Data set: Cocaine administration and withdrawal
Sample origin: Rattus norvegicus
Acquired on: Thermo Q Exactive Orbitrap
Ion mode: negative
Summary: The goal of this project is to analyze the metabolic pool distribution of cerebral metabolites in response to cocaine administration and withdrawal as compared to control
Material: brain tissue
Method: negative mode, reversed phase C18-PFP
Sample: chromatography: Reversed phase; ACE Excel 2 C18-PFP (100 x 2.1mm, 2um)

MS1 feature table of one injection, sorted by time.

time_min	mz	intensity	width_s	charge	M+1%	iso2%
6.12	728.7	1.9e4	8	-	-	-
6.12	854.0	1.1e4	6	-	-	-
6.12	931.4	8.3e3	5	-	-	-
6.12	691.0	8.2e3	5	-	-	-
6.12	839.8	6.6e3	4	-	-	-
6.12	681.7	6.4e3	5	-	-	-
6.12	667.7	5.5e3	10	-	-	-
6.13	902.3	3.4e4	15	-	-	-
6.13	790.6	1.7e4	8	-	-	-
6.13	812.7	1.3e4	12	-	-	-
6.13	973.5	1.2e4	5	-	-	-
6.13	907.3	1.2e4	5	-	-	-
6.13	816.3	1.0e4	3	-	-	-
6.13	637.6	1.0e4	3	-	-	-
6.13	749.8	8.3e3	1	-	-	-
6.13	685.8	7.4e3	3	-	-	-
6.13	353.9	6.8e3	4	-	-	-
6.13	691.5	6.5e3	6	-	-	-
6.13	340.8	6.4e3	3	-	-	-
6.13	998.3	5.9e3	3	-	-	-
6.13	777.7	5.6e3	12	-	-	-
6.13	249.2	5.5e3	5	-	-	-
6.13	663.7	2.1e4	8	-	-	-
6.13	836.4	2.0e4	10	-	-	-
6.13	973.8	1.5e4	7	1	65	-
6.13	869.2	1.2e4	5	-	-	-
6.13	985.3	1.1e4	5	-	-	-
6.13	689.5	1.1e4	4	-	-	-
6.13	254.4	9.4e3	3	-	-	-
6.13	692.7	9.0e3	8	-	-	-
6.13	804.1	8.5e3	8	-	-	-
6.13	695.6	7.9e3	2	-	-	-
6.13	990.7	7.5e3	4	-	-	-
6.13	921.9	6.0e3	5	-	-	-
6.13	631.7	5.5e3	4	-	-	-
6.14	884.4	2.2e4	5	-	-	-
6.14	357.2	6.3e3	5	-	-	-
6.14	776.5	5.7e3	5	-	-	-
6.14	618.7	5.6e3	11	-	-	-
6.15	894.3	3.1e4	8	-	-	-
6.15	394.2	1.0e4	7	-	-	-
6.15	742.6	9.7e3	6	-	-	-
6.15	986.9	9.4e3	10	-	-	-
6.15	269.3	8.1e3	8	-	-	-
6.15	745.2	6.7e3	3	-	-	-
6.15	817.4	5.5e3	3	-	-	-
6.16	901.3	3.0e4	14	-	-	-
6.16	715.6	2.6e4	8	-	-	-
6.16	465.5	1.4e4	3	-	-	-
6.16	780.5	1.2e4	6	-	-	-
6.16	666.9	9.6e3	5	-	-	-
6.16	679.6	8.3e3	3	-	-	-
6.16	815.8	7.1e3	3	-	-	-
6.16	583.8	6.7e3	8	-	-	-
6.16	605.7	6.3e3	2	-	-	-
6.16	723.3	5.8e3	2	-	-	-
6.16	526.7	5.8e3	4	-	-	-
6.16	671.8	5.5e3	15	-	-	-
6.17	774.6	1.2e4	9	-	-	-
6.17	730.7	1.2e4	7	-	-	-
6.17	329.1	1.1e4	2	-	-	-
6.17	437.5	8.8e3	5	-	-	-
6.17	701.7	8.0e3	4	-	-	-
6.17	773.0	7.8e3	7	-	-	-
6.17	854.7	7.6e3	5	-	-	-
6.17	685.0	7.1e3	4	-	-	-
6.17	593.7	5.7e3	5	-	-	-
6.17	976.3	5.5e3	6	-	-	-
6.17	900.2	2.5e4	8	-	-	-
6.17	393.1	2.2e4	3	-	-	-
6.17	615.5	1.8e4	2	1	57	-
6.17	963.2	9.4e3	3	-	-	-
6.17	927.0	9.0e3	1	-	-	-
6.17	709.5	7.9e3	8	-	-	-
6.17	983.5	6.2e3	4	-	-	-
6.18	719.7	2.2e4	5	1	50	-
6.18	392.3	1.6e4	10	-	-	-
6.18	378.6	1.6e4	3	-	-	-
6.18	973.1	1.1e4	9	-	-	-
6.18	961.0	9.5e3	13	1	75	-
6.18	592.9	8.1e3	3	-	-	-
6.18	686.5	6.8e3	4	-	-	-
6.18	801.0	6.6e3	4	-	-	-
6.18	750.5	6.0e3	5	-	-	-
6.18	522.7	5.5e3	4	-	-	-
6.19	797.9	2.1e4	10	-	-	-
6.19	422.7	2.1e4	3	1	40	-
6.19	910.2	1.6e4	6	1	82	-
6.19	871.6	1.2e4	6	-	-	-
6.19	870.4	1.0e4	4	-	-	-
6.19	882.4	8.3e3	4	-	-	-
6.19	658.8	8.0e3	6	-	-	-
6.19	935.3	7.0e3	4	-	-	-
6.19	971.4	6.6e3	9	-	-	-
6.19	727.7	2.0e4	9	-	-	-
6.19	830.9	1.7e4	5	-	-	-
6.19	940.3	1.6e4	5	-	-	-
6.19	591.9	1.1e4	4	-	-	-
6.19	960.6	1.1e4	5	1	86	-
6.19	800.4	1.1e4	6	-	-	-
6.19	690.9	1.1e4	2	-	-	-
6.19	989.9	1.1e4	3	-	-	-
6.19	369.4	9.8e3	2	-	-	-
6.19	636.9	9.1e3	4	-	-	-
6.19	674.6	8.9e3	8	-	-	-
6.19	937.5	8.3e3	4	-	-	-
6.19	685.6	7.5e3	5	-	-	-
6.19	308.4	7.4e3	4	-	-	-
6.19	741.8	6.1e3	9	-	-	-
6.19	697.6	6.0e3	3	-	-	-
6.19	391.2	6.0e3	5	-	-	-
6.19	753.7	5.7e3	6	-	-	-
6.20	827.7	1.5e4	7	-	-	-
6.20	729.8	1.4e4	4	-	-	-
6.20	738.6	1.4e4	7	-	-	-
6.20	912.4	1.4e4	5	-	-	-
6.20	906.2	8.8e3	5	-	-	-
6.20	947.2	8.1e3	4	-	-	-
6.20	801.8	7.7e3	4	-	-	-
6.20	329.4	6.8e3	3	-	-	-
6.20	997.0	6.2e3	9	-	-	-
6.20	322.4	6.1e3	5	-	-	-
6.21	914.7	1.5e4	3	-	-	-
6.21	662.0	1.4e4	4	-	-	-
6.21	919.3	1.3e4	5	-	-	-
6.21	864.5	1.2e4	6	-	-	-
6.21	909.5	1.2e4	4	-	-	-
6.21	964.4	9.7e3	4	-	-	-
6.21	982.9	9.7e3	4	-	-	-
6.21	442.3	9.5e3	3	-	-	-
6.21	923.4	8.1e3	6	-	-	-
6.21	975.6	7.6e3	3	-	-	-
6.21	990.2	7.5e3	4	-	-	-
6.21	799.8	7.0e3	6	-	-	-
6.21	621.5	6.0e3	2	-	-	-
6.22	828.7	2.1e4	8	-	-	-
6.22	903.4	1.8e4	10	-	-	-
6.22	928.3	1.4e4	10	-	-	-
6.22	883.6	1.4e4	6	-	-	-
6.22	825.9	1.4e4	2	-	-	-
6.22	947.7	8.9e3	3	-	-	-
6.22	782.5	6.8e3	3	1	64	-
6.22	122.9	6.0e3	8	-	-	-
6.22	868.5	5.7e3	4	-	-	-
6.23	939.3	3.2e4	5	-	-	-
6.23	425.3	1.6e4	3	1	32	-
6.23	812.4	1.4e4	3	-	-	-
6.23	941.2	1.2e4	4	1	89	-
6.23	982.0	1.2e4	8	1	68	-
6.23	856.4	1.2e4	4	-	-	-
6.23	441.4	1.1e4	3	-	-	-
6.23	770.5	7.7e3	2	-	-	-
6.23	748.5	7.2e3	6	-	-	-
6.23	629.5	5.9e3	5	-	-	-
6.23	956.3	3.9e4	2	-	-	-
6.23	978.3	3.4e4	4	-	-	-
6.23	878.4	2.7e4	16	1	40	-
6.23	687.6	2.6e4	8	-	-	-
6.23	712.6	2.3e4	4	1	69	-
6.23	842.9	2.0e4	4	-	-	-
6.23	916.2	1.9e4	6	-	-	-
6.23	826.8	1.6e4	8	-	-	-
6.23	899.4	1.5e4	5	-	-	-
6.23	926.4	1.4e4	9	-	-	-
6.23	856.7	1.3e4	8	-	-	-
6.23	920.2	1.2e4	7	1	61	-
6.23	985.7	1.2e4	4	-	-	-
6.23	739.6	1.1e4	4	-	-	-
6.23	945.6	1.1e4	4	-	-	-
6.23	893.4	9.4e3	7	-	-	-
6.23	689.8	7.8e3	7	1	70	-
6.23	381.5	6.2e3	5	-	-	-
6.23	250.5	6.1e3	6	-	-	-
6.23	805.3	5.5e3	3	-	-	-
6.24	398.9	2.5e4	3	1	34	-
6.24	958.8	2.2e4	10	1	89	-
6.24	972.2	1.6e4	5	-	-	-
6.24	955.4	1.3e4	4	-	-	-
6.24	951.0	1.2e4	2	-	-	-
6.24	398.1	1.1e4	3	-	-	-
6.24	372.8	1.0e4	3	-	-	-
6.24	880.4	9.9e3	6	-	-	-
6.24	933.5	9.2e3	5	-	-	-
6.24	911.9	9.0e3	4	-	-	-
6.24	949.6	8.7e3	2	-	-	-
6.25	354.8	2.8e4	2	-	-	-
6.25	979.6	2.5e4	4	1	86	-
6.25	980.5	1.9e4	4	-	-	-
6.25	938.5	1.7e4	3	-	-	-
6.25	859.5	1.5e4	2	-	-	-
6.25	995.1	1.3e4	2	-	-	-
6.25	924.3	1.3e4	6	-	-	-
6.25	373.0	1.3e4	3	-	-	-
6.25	929.0	1.1e4	3	1	64	-
6.25	328.9	1.1e4	2	-	-	-
6.25	855.4	1.0e4	4	-	-	-
6.25	796.8	1.0e4	5	-	-	-
6.25	977.4	9.4e3	4	-	-	-
6.25	913.1	8.9e3	6	-	-	-
6.25	974.8	8.3e3	3	-	-	-
